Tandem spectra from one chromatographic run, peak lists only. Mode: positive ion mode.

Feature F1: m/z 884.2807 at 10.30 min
small peaks (0-8%): 578.8182	582.8413	613.8885
mid-size peaks (8-33%): 579.8220	580.8292	581.8337	611.8804	612.8837
big peaks (33-100%): 884.2825

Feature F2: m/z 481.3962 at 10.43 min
mid-size peaks (8-33%): 256.9690	257.0005	275.0089	316.9124	361.0166	379.0168	403.2594	413.2709	436.9829	464.1291
big peaks (33-100%): 88.1131	89.1160	420.9731	481.3976

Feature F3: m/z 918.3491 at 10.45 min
small peaks (0-8%): 611.9119	615.8969	915.3986
mid-size peaks (8-33%): 615.5165
big peaks (33-100%): 612.8855	613.8906	614.8992	918.3492

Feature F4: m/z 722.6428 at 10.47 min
small peaks (0-8%): 149.1347	153.0897	191.1769	205.1213	293.2819	445.3683	485.4132	499.4116	513.4432	607.5615
mid-size peaks (8-33%): 485.3931	705.5107	705.6249
big peaks (33-100%): 722.6429

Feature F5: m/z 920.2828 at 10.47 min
small peaks (0-8%): 616.9022
big peaks (33-100%): 613.8923	614.8959	615.8992

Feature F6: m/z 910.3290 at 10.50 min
small peaks (0-8%): 604.8335	613.8908
mid-size peaks (8-33%): 612.8862
big peaks (33-100%): 605.8424	606.8477	607.8536	608.8602	609.8661	610.8763	611.8807

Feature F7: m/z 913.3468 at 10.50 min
mid-size peaks (8-33%): 607.8559	613.8892
big peaks (33-100%): 608.8611	609.8683	610.8735	611.8804	612.8864

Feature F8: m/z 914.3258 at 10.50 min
small peaks (0-8%): 608.8614
mid-size peaks (8-33%): 612.8867	613.8903
big peaks (33-100%): 609.8676	610.8735	611.8804	914.3274

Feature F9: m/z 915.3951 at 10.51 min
small peaks (0-8%): 614.8939
mid-size peaks (8-33%): 609.8684	613.8931
big peaks (33-100%): 610.8742	611.8807	612.8870

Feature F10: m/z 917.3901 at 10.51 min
small peaks (0-8%): 610.8887	914.3950
mid-size peaks (8-33%): 611.8808	614.8972
big peaks (33-100%): 612.8849	613.8918

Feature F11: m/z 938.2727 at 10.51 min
small peaks (0-8%): 610.9116	614.8864	917.2779	917.3325
mid-size peaks (8-33%): 611.8855	612.8846	613.8923
big peaks (33-100%): 938.2742

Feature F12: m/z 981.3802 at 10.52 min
small peaks (0-8%): 88.1130	613.8827
mid-size peaks (8-33%): 281.0508	355.0655	429.0898	430.0908	504.1159	921.2924	921.3083	923.3455	963.7058
big peaks (33-100%): 922.2980	923.3058	981.3884

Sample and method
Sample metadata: method: positive mode; run type: standard; material: lipid standards
Study: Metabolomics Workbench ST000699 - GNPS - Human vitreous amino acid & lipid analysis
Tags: Metabolomics Workbench, ST000699, MS analysis
Accession: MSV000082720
